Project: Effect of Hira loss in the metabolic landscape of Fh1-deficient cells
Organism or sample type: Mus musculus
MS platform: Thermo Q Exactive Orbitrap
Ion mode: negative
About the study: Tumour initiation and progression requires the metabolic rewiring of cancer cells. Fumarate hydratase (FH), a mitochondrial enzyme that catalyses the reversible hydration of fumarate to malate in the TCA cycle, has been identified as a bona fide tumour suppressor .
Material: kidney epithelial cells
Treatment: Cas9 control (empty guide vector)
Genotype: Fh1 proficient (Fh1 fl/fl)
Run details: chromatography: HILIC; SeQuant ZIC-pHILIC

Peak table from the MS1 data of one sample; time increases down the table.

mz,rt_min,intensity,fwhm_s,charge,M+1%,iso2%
392.159,7.04,1.2e5,16,-,-,-
175.073,7.04,1.1e5,9,-,-,-
303.086,7.04,1.1e5,23,-,-,-
243.027,7.04,1.0e5,21,-,-,-
92.928,7.06,8.3e5,16,-,-,-
238.026,7.06,5.9e5,21,-,-,-
249.058,7.06,3.7e5,49,-,-,-
328.169,7.06,1.8e5,20,-,-,-
198.072,7.06,1.5e5,21,-,-,-
205.083,7.06,1.5e5,9,-,-,-
347.138,7.06,1.4e5,17,-,-,-
201.089,7.06,9.6e4,12,-,-,-
186.078,7.06,9.4e4,10,-,-,-
275.099,7.06,8.8e4,16,-,-,-
422.981,7.06,8.6e4,12,-,-,-
108.902,7.06,8.4e4,35,-,-,-
306.077,7.08,5.7e5,21,1,12,-
449.114,7.08,5.3e5,23,1,21,48
226.109,7.08,3.7e5,19,-,-,-
196.075,7.08,3.4e5,17,-,-,-
146.083,7.08,3.3e5,18,-,-,-
229.072,7.08,2.9e5,47,-,-,-
240.023,7.08,2.5e5,17,-,-,-
250.051,7.08,2.1e5,60,-,-,-
188.093,7.08,2.0e5,24,-,-,-
273.102,7.08,1.9e5,23,-,-,-
163.040,7.08,1.9e5,29,-,-,-
289.909,7.08,1.8e5,17,-,-,-
168.078,7.08,1.7e5,16,-,-,-
327.109,7.08,1.5e5,39,-,-,-
316.981,7.08,1.1e5,19,-,-,-
270.899,7.08,1.1e5,24,-,-,-
517.101,7.08,1.0e5,20,-,-,-
464.982,7.08,1.0e5,9,-,-,-
181.029,7.08,9.6e4,21,-,-,-
355.141,7.08,9.6e4,3,-,-,-
203.023,7.08,9.5e4,7,-,-,-
79.956,7.08,8.8e4,6,-,-,-
211.040,7.08,8.6e4,10,-,-,-
387.004,7.08,8.5e4,7,-,-,-
218.041,7.10,7.2e5,15,-,-,-
315.906,7.10,1.4e5,16,-,-,-
141.003,7.10,1.4e5,23,-,-,-
76.970,7.10,1.3e5,17,-,-,-
427.132,7.10,8.8e4,21,-,-,-
198.061,7.10,8.3e4,27,-,-,-
245.115,7.12,3.1e5,25,-,-,-
364.890,7.12,2.1e5,19,-,-,-
145.062,7.12,1.8e5,17,-,-,-
419.012,7.12,1.8e5,29,-,-,-
207.072,7.12,1.7e5,15,-,-,-
290.907,7.12,1.3e5,16,-,-,-
316.141,7.12,8.3e4,13,-,-,-
288.910,7.14,1.0e6,24,-,-,-
232.925,7.14,9.6e5,29,-,-,-
313.909,7.14,4.3e5,23,-,-,-
234.931,7.14,3.9e5,22,-,-,-
287.912,7.14,3.9e5,22,-,-,-
288.121,7.14,3.6e5,25,-,-,-
212.929,7.14,3.6e5,19,-,-,-
268.902,7.14,2.3e5,21,-,-,-
233.925,7.14,1.6e5,21,-,-,-
390.887,7.14,1.5e5,22,-,-,-
333.916,7.14,1.4e5,19,-,-,-
234.922,7.14,1.2e5,23,-,-,-
98.965,7.14,1.2e5,8,-,-,-
414.877,7.14,9.8e4,10,-,-,-
174.955,7.14,9.8e4,13,-,-,-
366.887,7.14,8.9e4,22,-,-,-
172.958,7.16,1.0e6,28,-,-,-
336.899,7.16,4.9e5,20,1,25,15
311.913,7.16,4.9e5,20,-,-,-
205.075,7.16,4.8e5,20,-,-,-
310.903,7.16,9.3e4,22,-,-,-
178.055,7.18,1.5e5,37,-,-,-
127.052,7.18,8.4e4,22,-,-,-
380.906,7.20,1.0e5,21,-,-,-
207.103,7.20,9.8e4,17,-,-,-
198.955,7.22,1.1e6,23,-,-,-
94.925,7.22,9.2e5,22,-,-,-
252.942,7.22,8.0e5,23,-,-,-
314.906,7.22,7.9e5,20,-,-,-
132.947,7.22,7.5e5,21,-,-,-
174.947,7.22,7.1e5,23,-,-,-
258.922,7.22,5.2e5,22,-,-,-
329.923,7.22,3.8e5,21,-,-,-
276.932,7.22,3.5e5,22,-,-,-
254.939,7.22,3.4e5,23,-,-,-
197.958,7.22,2.8e5,23,-,-,-
106.041,7.22,2.5e5,8,-,-,-
134.944,7.22,2.4e5,22,-,-,-
306.013,7.22,2.4e5,30,-,-,-
251.946,7.22,2.3e5,19,-,-,-
154.948,7.22,2.2e5,28,-,-,-
78.959,7.22,2.1e5,27,-,-,-
96.922,7.22,1.9e5,31,-,-,-
253.942,7.22,1.7e5,21,-,-,-
236.928,7.22,1.7e5,22,-,-,-
184.109,7.22,1.7e5,25,-,-,-
248.060,7.22,1.4e5,12,-,-,-
173.093,7.22,1.3e5,23,-,-,-
257.925,7.22,1.3e5,22,-,-,-
233.935,7.22,1.2e5,19,-,-,-
335.903,7.22,1.0e5,21,-,-,-
275.936,7.22,9.0e4,22,-,-,-
289.070,7.24,3.1e5,16,-,-,-
304.016,7.24,2.9e5,32,-,-,-
148.044,7.24,1.3e5,41,-,-,-
173.958,7.24,1.3e5,22,-,-,-
356.916,7.24,1.2e5,19,-,-,-
291.067,7.24,1.1e5,20,-,-,-
575.060,7.24,9.4e4,9,-,-,-
238.008,7.24,9.4e4,31,-,-,-
363.972,7.24,8.7e4,15,-,-,-
105.019,7.26,8.7e5,7,-,-,-
158.034,7.26,1.1e5,12,-,-,-
193.014,7.28,5.3e5,13,-,-,-
195.011,7.28,1.9e5,13,-,-,-
199.954,7.28,1.3e5,23,-,-,-
140.011,7.28,1.0e5,29,-,-,-
114.031,7.30,4.9e5,14,-,-,-
239.004,7.30,3.9e5,26,-,-,-
128.892,7.30,9.4e4,26,-,-,-
406.903,7.32,1.1e5,27,-,-,-
97.004,7.32,9.0e4,13,-,-,-
303.980,7.33,8.5e4,5,-,-,-
75.009,7.35,9.3e5,17,-,-,-
110.025,7.35,2.1e5,41,-,-,-
346.892,7.35,1.2e5,26,-,-,-
130.889,7.37,1.1e5,26,-,-,-
259.921,7.37,1.0e5,21,-,-,-
94.925,7.39,6.9e5,24,-,-,-
129.027,7.39,8.7e4,15,-,-,-
96.973,7.43,1.3e5,7,-,-,-
363.024,7.45,3.4e5,13,-,-,-
85.004,7.45,1.6e5,81,-,-,-
362.027,7.45,1.2e5,7,-,-,-
286.048,7.47,2.2e5,9,-,-,-
149.025,7.47,9.1e4,8,-,-,-
475.112,7.47,8.9e4,10,-,-,-
87.973,7.55,2.6e5,15,-,-,-
246.983,7.55,2.2e5,13,-,-,-
98.964,7.55,1.4e5,28,-,-,-
210.114,7.55,9.0e4,6,-,-,-
129.039,7.57,5.8e5,14,-,-,-
170.083,7.57,4.2e5,39,-,-,-
139.007,7.57,3.8e5,9,-,-,-
120.038,7.57,3.3e5,25,-,-,-
128.072,7.57,1.0e5,17,-,-,-
156.067,7.59,3.5e5,102,-,-,-
216.966,7.59,1.7e5,24,-,-,-
154.051,7.59,1.4e5,24,-,-,-
217.012,7.59,9.8e4,9,-,-,-
217.058,7.61,6.0e5,22,-,-,-
129.027,7.61,1.8e5,14,-,-,-
199.020,7.61,1.3e5,34,-,-,-
217.063,7.62,3.3e5,22,-,-,-
181.063,7.62,2.3e5,25,-,-,-
217.066,7.62,2.1e5,19,-,-,-
112.999,7.62,2.0e5,22,-,-,-
121.033,7.62,1.0e5,17,-,-,-
185.059,7.62,9.3e4,6,-,-,-
143.055,7.62,9.2e4,16,-,-,-
197.022,7.64,4.2e5,30,-,-,-
286.049,7.64,2.4e5,16,-,-,-
112.986,7.64,1.9e5,24,-,-,-
74.025,7.64,1.9e5,65,-,-,-
133.014,7.64,1.8e5,9,-,-,-
133.047,7.64,1.5e5,7,-,-,-
195.078,7.64,1.4e5,24,-,-,-
217.131,7.64,1.3e5,15,-,-,-
161.065,7.64,1.3e5,9,-,-,-
172.098,7.64,1.2e5,20,-,-,-
176.057,7.64,1.0e5,17,-,-,-
134.049,7.64,8.9e4,15,-,-,-
147.050,7.64,8.5e4,15,-,-,-
102.020,7.66,1.0e6,16,-,-,-
101.061,7.66,9.4e5,9,-,-,-
144.067,7.66,7.6e5,34,-,-,-
129.020,7.66,5.4e5,29,-,-,-
145.051,7.66,4.4e5,32,-,-,-
206.083,7.66,3.1e5,22,-,-,-
193.070,7.66,3.1e5,17,-,-,-
198.078,7.66,2.3e5,32,-,-,-
156.031,7.66,1.3e5,22,-,-,-
273.102,7.66,1.2e5,8,-,-,-
144.039,7.66,1.0e5,6,-,-,-
411.984,7.66,9.9e4,6,-,-,-
152.117,7.66,9.1e4,23,-,-,-
195.977,7.68,8.1e5,13,-,-,-
140.976,7.68,7.6e5,8,-,-,-
142.973,7.68,6.0e5,9,-,-,-
72.943,7.68,5.6e5,14,-,-,-
193.979,7.68,5.3e5,10,-,-,-
70.946,7.68,5.0e5,9,-,-,-
152.036,7.68,4.6e5,45,-,-,-
197.973,7.68,4.0e5,8,-,-,-
248.980,7.68,3.7e5,8,-,-,-
132.030,7.68,3.5e5,22,-,-,-
169.029,7.68,3.4e5,16,-,-,-
